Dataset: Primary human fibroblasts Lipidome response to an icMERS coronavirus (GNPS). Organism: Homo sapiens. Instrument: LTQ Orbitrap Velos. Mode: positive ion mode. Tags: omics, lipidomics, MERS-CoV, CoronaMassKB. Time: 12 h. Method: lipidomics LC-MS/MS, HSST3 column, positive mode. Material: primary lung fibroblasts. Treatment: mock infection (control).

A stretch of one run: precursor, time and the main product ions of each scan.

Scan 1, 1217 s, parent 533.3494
1. 255.2954 Th, 48
2. 269.2193 Th, 11
3. 337.3827 Th, 9
4. 391.2141 Th, 11
5. 421.3839 Th, 20
6. 429.3475 Th, 10
7. 445.3562 Th, 17
8. 473.4848 Th, 26
9. 475.4440 Th, 24
10. 477.3210 Th, 62
11. 489.5777 Th, 11
12. 497.4888 Th, 23
13. 514.6082 Th, 39
14. 515.5405 Th, 100
15. 516.4668 Th, 54
16. 522.5835 Th, 14
17. 524.2728 Th, 17
18. 525.0656 Th, 93

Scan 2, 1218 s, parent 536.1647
1. 149.0444 Th, 52
2. 167.0549 Th, 14
3. 221.0835 Th, 10
4. 223.0628 Th, 10
5. 225.0418 Th, 3
6. 239.0941 Th, 6
7. 281.0504 Th, 61
8. 299.0609 Th, 100
9. 326.9644 Th, 5
10. 341.0166 Th, 9
11. 344.9753 Th, 21
12. 359.0274 Th, 16
13. 415.0354 Th, 46

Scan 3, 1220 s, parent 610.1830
1. 133.0855 Th, 3
2. 149.0444 Th, 49
3. 167.0548 Th, 14
4. 184.0724 Th, 5
5. 221.0834 Th, 54
6. 225.0422 Th, 7
7. 239.0939 Th, 32
8. 266.9981 Th, 13
9. 281.0502 Th, 25
10. 285.0088 Th, 96
11. 299.0608 Th, 47
12. 344.9753 Th, 16
13. 355.0687 Th, 100
14. 400.9836 Th, 26
15. 415.0351 Th, 9
16. 418.9941 Th, 15
17. 471.3642 Th, 21
18. 472.3675 Th, 33

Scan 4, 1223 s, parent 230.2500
1. 188.0453 Th, 4
2. 202.2261 Th, 10
3. 212.1864 Th, 100
4. 213.1226 Th, 68
5. 228.2267 Th, 4

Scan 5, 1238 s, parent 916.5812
1. 255.1941 Th, 100
2. 387.4172 Th, 3
3. 515.3937 Th, 4
4. 559.4728 Th, 4
5. 723.5065 Th, 4
6. 898.8838 Th, 11
7. 899.6844 Th, 40

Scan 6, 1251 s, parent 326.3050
1. 284.3080 Th, 4
2. 298.3151 Th, 100
3. 308.2747 Th, 7
4. 309.2795 Th, 15
5. 326.3087 Th, 63

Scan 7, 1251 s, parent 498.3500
1. 104.1067 Th, 51
2. 105.1101 Th, 17
3. 184.0726 Th, 100
4. 185.0762 Th, 43
5. 186.0770 Th, 32
6. 442.2187 Th, 9
7. 480.3332 Th, 16

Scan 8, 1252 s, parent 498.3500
1. 104.0696 Th, 4
2. 184.0349 Th, 18
3. 185.0226 Th, 7
4. 186.0177 Th, 5
5. 478.3777 Th, 4
6. 479.4160 Th, 31
7. 480.3677 Th, 100
8. 481.1785 Th, 5

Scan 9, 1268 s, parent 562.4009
1. 392.0563 Th, 32
2. 432.5097 Th, 10
3. 450.3463 Th, 22
4. 454.7099 Th, 11
5. 475.1749 Th, 18
6. 499.3792 Th, 21
7. 502.3952 Th, 11
8. 503.4226 Th, 18
9. 504.3883 Th, 18
10. 513.2698 Th, 10
11. 526.2072 Th, 11
12. 527.4655 Th, 15
13. 530.4206 Th, 10
14. 544.6310 Th, 100
15. 545.5082 Th, 48
16. 550.6570 Th, 30
17. 553.9512 Th, 15
18. 556.4849 Th, 9

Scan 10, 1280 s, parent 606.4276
1. 184.1278 Th, 20
2. 265.2655 Th, 45
3. 266.2592 Th, 12
4. 465.3889 Th, 17
5. 493.5630 Th, 30
6. 494.5285 Th, 40
7. 521.4114 Th, 12
8. 532.4965 Th, 14
9. 546.5150 Th, 11
10. 547.5363 Th, 11
11. 548.5219 Th, 14
12. 551.3683 Th, 17
13. 574.3615 Th, 9
14. 587.8604 Th, 13
15. 588.5555 Th, 100
16. 589.5021 Th, 37
17. 594.8403 Th, 48
18. 598.0789 Th, 8

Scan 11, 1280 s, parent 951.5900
1. 103.0387 Th, 10
2. 251.0488 Th, 5
3. 294.3675 Th, 3
4. 307.1076 Th, 25
5. 308.1111 Th, 19
6. 309.1144 Th, 6
7. 309.2784 Th, 4
8. 313.2632 Th, 3
9. 363.1701 Th, 96
10. 364.1741 Th, 100
11. 365.1762 Th, 29
12. 419.2313 Th, 17
13. 420.2367 Th, 24
14. 421.2434 Th, 11
15. 450.4253 Th, 3
16. 519.2501 Th, 5
17. 571.6155 Th, 3
18. 773.8464 Th, 3

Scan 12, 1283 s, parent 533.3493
1. 233.1912 Th, 5
2. 329.2053 Th, 6
3. 421.3718 Th, 26
4. 429.4599 Th, 6
5. 445.2686 Th, 9
6. 457.3876 Th, 5
7. 459.5008 Th, 6
8. 473.4398 Th, 17
9. 474.3971 Th, 15
10. 475.5321 Th, 14
11. 477.2762 Th, 100
12. 489.5653 Th, 13
13. 498.4228 Th, 6
14. 501.4191 Th, 10
15. 514.5837 Th, 12
16. 515.4247 Th, 78
17. 516.4875 Th, 24
18. 524.6801 Th, 8

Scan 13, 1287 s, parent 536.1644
1. 149.0445 Th, 50
2. 167.0551 Th, 15
3. 221.0837 Th, 11
4. 223.0631 Th, 10
5. 225.0421 Th, 4
6. 239.0935 Th, 6
7. 281.0506 Th, 58
8. 299.0612 Th, 100
9. 326.9650 Th, 4
10. 341.0172 Th, 8
11. 344.9756 Th, 20
12. 359.0277 Th, 15
13. 415.0356 Th, 46
14. 503.1050 Th, 3

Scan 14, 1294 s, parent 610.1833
1. 149.0444 Th, 16
2. 167.0549 Th, 5
3. 184.0727 Th, 4
4. 221.0835 Th, 25
5. 239.0940 Th, 16
6. 266.9978 Th, 3
7. 281.0503 Th, 13
8. 285.0089 Th, 27
9. 299.0609 Th, 22
10. 344.9751 Th, 4
11. 355.0687 Th, 100
12. 400.9836 Th, 10
13. 415.0352 Th, 9
14. 418.9943 Th, 7

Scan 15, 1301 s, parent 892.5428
1. 229.1332 Th, 22
2. 270.9877 Th, 100
3. 283.3044 Th, 7
4. 343.2727 Th, 7
5. 385.1191 Th, 21
6. 457.3117 Th, 14
7. 499.3840 Th, 11
8. 544.4412 Th, 12
9. 571.4773 Th, 14
10. 573.4280 Th, 6
11. 613.1593 Th, 11
12. 679.4596 Th, 48
13. 687.4851 Th, 6
14. 707.8287 Th, 7
15. 729.6198 Th, 6
16. 801.4811 Th, 11
17. 843.4963 Th, 41
18. 875.6401 Th, 14

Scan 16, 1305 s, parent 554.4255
1. 255.2154 Th, 15
2. 536.8384 Th, 11
3. 537.4705 Th, 100

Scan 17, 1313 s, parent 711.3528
1. 102.1274 Th, 3
2. 103.0388 Th, 3
3. 133.0853 Th, 4
4. 140.1428 Th, 10
5. 168.1382 Th, 3
6. 184.0733 Th, 8
7. 255.2300 Th, 5
8. 283.2618 Th, 9
9. 369.1820 Th, 17
10. 597.2358 Th, 28
11. 653.2974 Th, 100
12. 678.4091 Th, 14

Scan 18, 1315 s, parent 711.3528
1. 637.4299 Th, 3
2. 653.3611 Th, 100
3. 678.4747 Th, 4
4. 693.6925 Th, 9
5. 702.3856 Th, 12

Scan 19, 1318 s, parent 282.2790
1. 95.1227 Th, 5
2. 112.1356 Th, 3
3. 123.1209 Th, 3
4. 135.0735 Th, 5
5. 149.1346 Th, 6
6. 151.1980 Th, 5
7. 165.1883 Th, 3
8. 198.2075 Th, 5
9. 208.1860 Th, 5
10. 211.2416 Th, 11
11. 212.1349 Th, 5
12. 226.2287 Th, 3
13. 240.2246 Th, 7
14. 246.2667 Th, 6
15. 247.2697 Th, 13
16. 264.2410 Th, 100
17. 265.2379 Th, 46

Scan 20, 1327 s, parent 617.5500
1. 461.5436 Th, 5
2. 462.5384 Th, 6
3. 477.4744 Th, 18
4. 478.5082 Th, 32
5. 503.5255 Th, 12
6. 504.4806 Th, 59
7. 505.4919 Th, 100
8. 599.5123 Th, 5

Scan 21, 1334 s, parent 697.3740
1. 103.0388 Th, 8
2. 184.0726 Th, 5
3. 235.1233 Th, 4
4. 255.2320 Th, 11
5. 256.2352 Th, 11
6. 269.2457 Th, 7
7. 270.2516 Th, 6
8. 369.1819 Th, 42
9. 433.1533 Th, 9
10. 527.1981 Th, 5
11. 555.2603 Th, 4
12. 577.5164 Th, 8
13. 583.2548 Th, 18
14. 599.4995 Th, 4
15. 611.3233 Th, 64
16. 621.3134 Th, 5
17. 639.3187 Th, 100
18. 641.3301 Th, 5

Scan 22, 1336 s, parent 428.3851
1. 185.1728 Th, 8
2. 209.0325 Th, 10
3. 269.3163 Th, 10
4. 270.1564 Th, 15
5. 281.0790 Th, 5
6. 285.1932 Th, 5
7. 288.1617 Th, 6
8. 308.3170 Th, 4
9. 316.2234 Th, 10
10. 318.9310 Th, 100
11. 341.0572 Th, 30
12. 365.3227 Th, 7
13. 370.3463 Th, 5
14. 372.3087 Th, 9
15. 383.3607 Th, 11
16. 393.3893 Th, 5
17. 410.3966 Th, 34
18. 411.3799 Th, 31

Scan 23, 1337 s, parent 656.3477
1. 103.0387 Th, 29
2. 133.0855 Th, 6
3. 135.0803 Th, 3
4. 255.2308 Th, 100
5. 269.2464 Th, 64

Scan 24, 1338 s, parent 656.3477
1. 255.2064 Th, 51
2. 269.1963 Th, 15
3. 457.4350 Th, 4
4. 515.4816 Th, 4
5. 544.5166 Th, 5
6. 580.2720 Th, 3
7. 581.4608 Th, 12
8. 597.4585 Th, 5
9. 598.4820 Th, 5
10. 600.4237 Th, 8
11. 610.4490 Th, 3
12. 611.5386 Th, 4
13. 621.6578 Th, 3
14. 638.4921 Th, 20
15. 639.5239 Th, 100

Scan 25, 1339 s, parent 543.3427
1. 283.1896 Th, 14
2. 284.1935 Th, 9
3. 357.2298 Th, 9
4. 413.2404 Th, 8
5. 435.0233 Th, 9
6. 437.2272 Th, 9
7. 481.3526 Th, 8
8. 483.3076 Th, 30
9. 485.3973 Th, 22
10. 487.3968 Th, 16
11. 496.5976 Th, 10
12. 507.5160 Th, 11
13. 508.3768 Th, 15
14. 511.4699 Th, 19
15. 524.4940 Th, 9
16. 525.4171 Th, 100
17. 526.4692 Th, 56
18. 534.4194 Th, 12

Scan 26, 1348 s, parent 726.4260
1. 392.4330 Th, 4
2. 525.5668 Th, 5
3. 627.6680 Th, 13
4. 628.6417 Th, 9
5. 639.3904 Th, 100
6. 640.4061 Th, 5
7. 650.5032 Th, 6
8. 662.6249 Th, 4
9. 665.6288 Th, 4
10. 666.6232 Th, 13
11. 667.6995 Th, 14
12. 668.6781 Th, 5
13. 677.5508 Th, 4
14. 690.1920 Th, 6
15. 691.4922 Th, 7
16. 708.5118 Th, 22
17. 709.5270 Th, 32
18. 717.7190 Th, 7

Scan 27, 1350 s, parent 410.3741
1. 195.1700 Th, 4
2. 252.3123 Th, 4
3. 265.2816 Th, 4
4. 280.2279 Th, 9
5. 281.3081 Th, 7
6. 282.3498 Th, 6
7. 289.2895 Th, 5
8. 322.3997 Th, 6
9. 350.3295 Th, 11
10. 351.4120 Th, 12
11. 353.3350 Th, 4
12. 354.4102 Th, 6
13. 365.4149 Th, 9
14. 369.2665 Th, 41
15. 375.3936 Th, 5
16. 378.3380 Th, 5
17. 392.4124 Th, 100
18. 393.4042 Th, 42

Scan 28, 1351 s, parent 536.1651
1. 149.0443 Th, 51
2. 167.0549 Th, 14
3. 221.0834 Th, 10
4. 223.0629 Th, 9
5. 239.0939 Th, 6
6. 281.0503 Th, 57
7. 299.0609 Th, 100
8. 326.9640 Th, 6
9. 341.0168 Th, 9
10. 344.9751 Th, 20
11. 359.0272 Th, 15
12. 415.0352 Th, 46
13. 503.1057 Th, 3

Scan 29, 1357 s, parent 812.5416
1. 207.9833 Th, 29
2. 605.6525 Th, 42
3. 627.6319 Th, 100
4. 645.7015 Th, 3
5. 714.7417 Th, 18
6. 725.6124 Th, 51
7. 794.5453 Th, 6
8. 795.4415 Th, 7

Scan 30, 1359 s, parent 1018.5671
1. 265.2632 Th, 4
2. 283.2643 Th, 41
3. 327.2469 Th, 3
4. 415.3351 Th, 6
5. 493.2956 Th, 11
6. 549.4327 Th, 9
7. 777.5725 Th, 25
8. 778.4825 Th, 3
9. 833.6390 Th, 21
10. 895.5983 Th, 3
11. 913.6041 Th, 5
12. 915.4456 Th, 3
13. 944.6599 Th, 4
14. 982.8673 Th, 3
15. 983.9628 Th, 3
16. 1000.6008 Th, 24
17. 1001.7533 Th, 100
18. 1018.5712 Th, 20

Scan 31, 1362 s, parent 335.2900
1. 95.1190 Th, 6
2. 123.1028 Th, 8
3. 137.1590 Th, 6
4. 151.1095 Th, 7
5. 179.1896 Th, 7
6. 193.1646 Th, 6
7. 195.1867 Th, 7
8. 207.1664 Th, 7
9. 209.2213 Th, 6
10. 221.0993 Th, 7
11. 235.2188 Th, 9
12. 237.2039 Th, 7
13. 251.2272 Th, 9
14. 265.2482 Th, 5
15. 279.2273 Th, 9
16. 289.2986 Th, 6
17. 299.3033 Th, 20
18. 317.2995 Th, 100

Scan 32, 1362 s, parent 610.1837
1. 149.0443 Th, 16
2. 167.0549 Th, 5
3. 221.0834 Th, 25
4. 239.0939 Th, 16
5. 266.9981 Th, 4
6. 281.0502 Th, 12
7. 285.0087 Th, 27
8. 299.0608 Th, 21
9. 344.9751 Th, 5
10. 355.0686 Th, 100
11. 400.9836 Th, 11
12. 415.0352 Th, 10
13. 418.9941 Th, 7
14. 526.3625 Th, 5

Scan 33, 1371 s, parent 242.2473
1. 86.1200 Th, 6
2. 88.1247 Th, 8
3. 102.0845 Th, 6
4. 122.0229 Th, 6
5. 125.1025 Th, 6
6. 143.1520 Th, 7
7. 168.1082 Th, 5
8. 179.2184 Th, 6
9. 182.1179 Th, 8
10. 184.2006 Th, 16
11. 198.1507 Th, 7
12. 200.1307 Th, 48
13. 206.2633 Th, 25
14. 207.2286 Th, 28
15. 213.1060 Th, 7
16. 224.1990 Th, 100
17. 225.1222 Th, 46
18. 227.0854 Th, 10

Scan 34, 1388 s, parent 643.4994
1. 98.0963 Th, 3
2. 140.1065 Th, 9
3. 377.2523 Th, 28
4. 378.2600 Th, 4
5. 402.2607 Th, 5
6. 445.3145 Th, 100
7. 475.3123 Th, 8
8. 489.3766 Th, 43
9. 501.3768 Th, 7
10. 514.3833 Th, 4
11. 531.3743 Th, 51
12. 557.4389 Th, 32
13. 571.4536 Th, 4
14. 643.4990 Th, 58

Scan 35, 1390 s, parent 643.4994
1. 378.2906 Th, 4
2. 445.3633 Th, 11
3. 475.3461 Th, 3
4. 489.4851 Th, 4
5. 501.4937 Th, 3
6. 531.4284 Th, 100
7. 557.5043 Th, 18
8. 613.5403 Th, 5
9. 625.4796 Th, 3
10. 643.5023 Th, 9

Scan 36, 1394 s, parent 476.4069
1. 209.1708 Th, 4
2. 235.2144 Th, 4
3. 321.2925 Th, 9
4. 363.4150 Th, 3
5. 364.3030 Th, 100
6. 365.2141 Th, 5
7. 420.3221 Th, 7
8. 458.3987 Th, 6
9. 459.3472 Th, 8

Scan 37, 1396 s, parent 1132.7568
1. 99.0437 Th, 4
2. 125.0604 Th, 3
3. 133.0854 Th, 6
4. 171.1371 Th, 16
5. 199.1686 Th, 10
6. 227.1994 Th, 20
7. 309.2776 Th, 100

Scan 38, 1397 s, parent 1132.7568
1. 309.3152 Th, 29
2. 807.5812 Th, 5
3. 1115.2632 Th, 11
4. 1115.9332 Th, 100

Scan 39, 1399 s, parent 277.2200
1. 111.0984 Th, 22
2. 132.1401 Th, 6
3. 135.1025 Th, 38
4. 137.1700 Th, 15
5. 146.1817 Th, 20
6. 149.1462 Th, 30
7. 151.1096 Th, 27
8. 161.1003 Th, 33
9. 163.1427 Th, 25
10. 165.1915 Th, 32
11. 175.1207 Th, 81
12. 179.2292 Th, 6
13. 203.1485 Th, 42
14. 221.2686 Th, 12
15. 231.2371 Th, 7
16. 235.2758 Th, 6
17. 259.2356 Th, 100
18. 260.2267 Th, 7

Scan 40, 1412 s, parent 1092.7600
1. 309.3289 Th, 48
2. 335.3579 Th, 4
3. 353.3546 Th, 8
4. 441.4920 Th, 7
5. 485.4406 Th, 3
6. 767.6450 Th, 5
7. 1075.0255 Th, 8
8. 1075.9055 Th, 100

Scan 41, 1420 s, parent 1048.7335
1. 309.2700 Th, 48
2. 335.3739 Th, 4
3. 353.4111 Th, 8
4. 441.4041 Th, 6
5. 723.5204 Th, 5
6. 987.9178 Th, 3
7. 1031.8287 Th, 100

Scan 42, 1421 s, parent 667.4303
1. 476.4832 Th, 25
2. 516.4034 Th, 11
3. 517.4524 Th, 22
4. 537.4224 Th, 17
5. 555.5560 Th, 10
6. 573.4266 Th, 14
7. 579.6111 Th, 10
8. 591.5347 Th, 23
9. 607.4733 Th, 28
10. 609.5731 Th, 100
11. 618.0596 Th, 18
12. 631.5893 Th, 21
13. 632.6213 Th, 26
14. 635.3300 Th, 27
15. 649.4410 Th, 92
16. 650.5341 Th, 48
17. 652.5173 Th, 10
18. 659.0449 Th, 16

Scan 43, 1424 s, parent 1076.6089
1. 283.2449 Th, 100
2. 284.1609 Th, 6
3. 877.7280 Th, 5
4. 1058.3727 Th, 7
5. 1059.2563 Th, 6
6. 1059.9021 Th, 50

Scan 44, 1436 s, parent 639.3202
1. 369.2265 Th, 10
2. 433.3181 Th, 4
3. 583.3530 Th, 28
4. 611.4341 Th, 100
5. 621.4294 Th, 5

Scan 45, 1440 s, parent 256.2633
1. 125.0381 Th, 5
2. 142.1820 Th, 6
3. 196.2087 Th, 18
4. 200.2464 Th, 4
5. 210.2196 Th, 5
6. 214.2625 Th, 22
7. 220.2718 Th, 15
8. 221.2651 Th, 7
9. 226.1454 Th, 7
10. 237.2607 Th, 5
11. 238.1876 Th, 100
12. 239.1573 Th, 42

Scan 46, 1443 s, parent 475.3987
1. 209.1245 Th, 4
2. 321.3015 Th, 23
3. 363.3184 Th, 100
4. 403.3860 Th, 9
5. 419.2674 Th, 25
6. 457.4048 Th, 6
7. 460.4220 Th, 19

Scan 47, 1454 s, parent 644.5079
1. 140.1066 Th, 14
2. 156.1378 Th, 3
3. 213.1478 Th, 8
4. 377.2524 Th, 14
5. 378.2601 Th, 10
6. 446.3178 Th, 3
7. 489.3767 Th, 7
8. 490.3846 Th, 13
9. 517.3590 Th, 4
10. 532.3828 Th, 100
11. 558.4429 Th, 3
12. 644.5071 Th, 99

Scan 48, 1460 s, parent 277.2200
1. 132.1562 Th, 13
2. 135.0791 Th, 13
3. 137.0883 Th, 14
4. 146.0760 Th, 51
5. 147.1088 Th, 7
6. 149.1421 Th, 18
7. 151.0375 Th, 38
8. 161.0546 Th, 31
9. 165.1171 Th, 36
10. 175.1274 Th, 24
11. 193.2089 Th, 10
12. 203.1664 Th, 28
13. 219.2310 Th, 12
14. 221.1715 Th, 18
15. 231.1743 Th, 14
16. 235.1839 Th, 17
17. 249.2685 Th, 10
18. 259.1922 Th, 100

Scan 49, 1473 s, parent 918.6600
1. 133.0855 Th, 22
2. 134.0888 Th, 5
3. 177.1112 Th, 3
4. 309.2776 Th, 100
5. 310.2809 Th, 93
6. 311.2839 Th, 37
7. 831.5818 Th, 4

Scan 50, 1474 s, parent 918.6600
1. 309.2902 Th, 19
2. 310.2942 Th, 17
3. 311.2621 Th, 7
4. 353.3016 Th, 4
5. 900.8125 Th, 8
6. 901.7799 Th, 100

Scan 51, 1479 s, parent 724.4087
1. 611.6182 Th, 13
2. 625.5787 Th, 25
3. 626.5293 Th, 21
4. 637.5323 Th, 34
5. 638.4395 Th, 19
6. 661.6860 Th, 20
7. 664.5131 Th, 30
8. 665.5355 Th, 16
9. 666.6495 Th, 13
10. 675.0861 Th, 34
11. 675.7046 Th, 38
12. 688.5588 Th, 20
13. 689.4753 Th, 19
14. 690.6729 Th, 42
15. 692.5533 Th, 30
16. 705.7417 Th, 29
17. 706.5979 Th, 100
18. 707.5371 Th, 77

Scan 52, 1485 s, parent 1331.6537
1. 299.2618 Th, 60
2. 428.2387 Th, 38
3. 441.3599 Th, 68
4. 609.4150 Th, 80
5. 638.6489 Th, 19
6. 659.3242 Th, 48
7. 705.2182 Th, 54
8. 931.5000 Th, 62
9. 991.5955 Th, 45
10. 1013.6277 Th, 100
11. 1046.9028 Th, 44
12. 1073.6620 Th, 96
13. 1082.8528 Th, 20
14. 1106.7271 Th, 40
15. 1137.0104 Th, 63
16. 1272.0596 Th, 55
17. 1273.9968 Th, 47
18. 1314.9734 Th, 21

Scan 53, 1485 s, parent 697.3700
1. 102.1275 Th, 8
2. 283.2623 Th, 27
3. 337.0208 Th, 4
4. 376.2586 Th, 8
5. 393.0840 Th, 7
6. 525.1793 Th, 25
7. 581.2402 Th, 100
8. 582.2455 Th, 5
9. 637.3025 Th, 22
10. 659.2839 Th, 13

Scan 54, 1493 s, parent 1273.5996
1. 525.3027 Th, 13
2. 581.3193 Th, 34
3. 637.3889 Th, 100

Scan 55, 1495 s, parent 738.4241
1. 283.2959 Th, 11
2. 637.3542 Th, 92
3. 659.5443 Th, 9
4. 660.4763 Th, 10
5. 664.3801 Th, 19
6. 678.8702 Th, 10
7. 680.7047 Th, 9
8. 682.3073 Th, 30
9. 693.7522 Th, 14
10. 697.3844 Th, 13
11. 702.6750 Th, 10
12. 703.6475 Th, 13
13. 704.6624 Th, 9
14. 706.7024 Th, 10
15. 708.4633 Th, 16
16. 720.5088 Th, 100
17. 721.7487 Th, 56
18. 729.6488 Th, 17

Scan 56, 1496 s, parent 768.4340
1. 450.1704 Th, 29
2. 565.5973 Th, 15
3. 620.4058 Th, 14
4. 627.7443 Th, 100
5. 636.7827 Th, 14
6. 637.5674 Th, 14
7. 659.4896 Th, 23
8. 677.8826 Th, 18
9. 708.7200 Th, 48
10. 709.5399 Th, 31
11. 715.9368 Th, 26
12. 725.5511 Th, 14
13. 733.6556 Th, 55
14. 735.8945 Th, 13
15. 736.6294 Th, 29
16. 750.6833 Th, 67
17. 751.6793 Th, 72
18. 760.2947 Th, 18

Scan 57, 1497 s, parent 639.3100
1. 393.0855 Th, 4
2. 394.0886 Th, 7
3. 395.0909 Th, 7
4. 526.1822 Th, 14
5. 527.1849 Th, 29
6. 582.2443 Th, 21
7. 583.2477 Th, 100
8. 639.3100 Th, 17

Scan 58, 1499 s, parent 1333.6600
1. 696.3739 Th, 17
2. 730.5178 Th, 15
3. 822.7152 Th, 43
4. 825.5509 Th, 24
5. 878.4513 Th, 14
6. 932.0146 Th, 45
7. 1004.0823 Th, 24
8. 1109.0865 Th, 23
9. 1163.4752 Th, 43
10. 1206.4086 Th, 100
11. 1241.6632 Th, 29
12. 1249.1415 Th, 13
13. 1293.9910 Th, 59
14. 1298.2351 Th, 35
15. 1298.8979 Th, 18
16. 1301.6708 Th, 31
17. 1315.9403 Th, 20
18. 1316.7479 Th, 27

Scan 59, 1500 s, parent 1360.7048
1. 722.6561 Th, 19
2. 724.5539 Th, 99
3. 788.9271 Th, 82
4. 827.7163 Th, 38
5. 832.7209 Th, 31
6. 835.8772 Th, 29
7. 979.7446 Th, 81
8. 995.5033 Th, 38
9. 1042.9696 Th, 100
10. 1076.8933 Th, 51
11. 1123.6780 Th, 21
12. 1126.1355 Th, 18
13. 1191.4089 Th, 70
14. 1211.3544 Th, 29
15. 1233.6504 Th, 52
16. 1239.8315 Th, 38
17. 1294.2046 Th, 28
18. 1343.3408 Th, 36

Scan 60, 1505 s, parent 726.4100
1. 295.2390 Th, 23
2. 627.6734 Th, 20
3. 628.7528 Th, 22
4. 637.4837 Th, 76
5. 638.5361 Th, 20
6. 659.4053 Th, 12
7. 666.5520 Th, 17
8. 667.7838 Th, 12
9. 676.3530 Th, 14
10. 677.6263 Th, 30
11. 691.6719 Th, 12
12. 692.6223 Th, 38
13. 694.6053 Th, 14
14. 699.3381 Th, 38
15. 707.6379 Th, 17
16. 708.6245 Th, 59
17. 709.5880 Th, 100
18. 718.1440 Th, 11
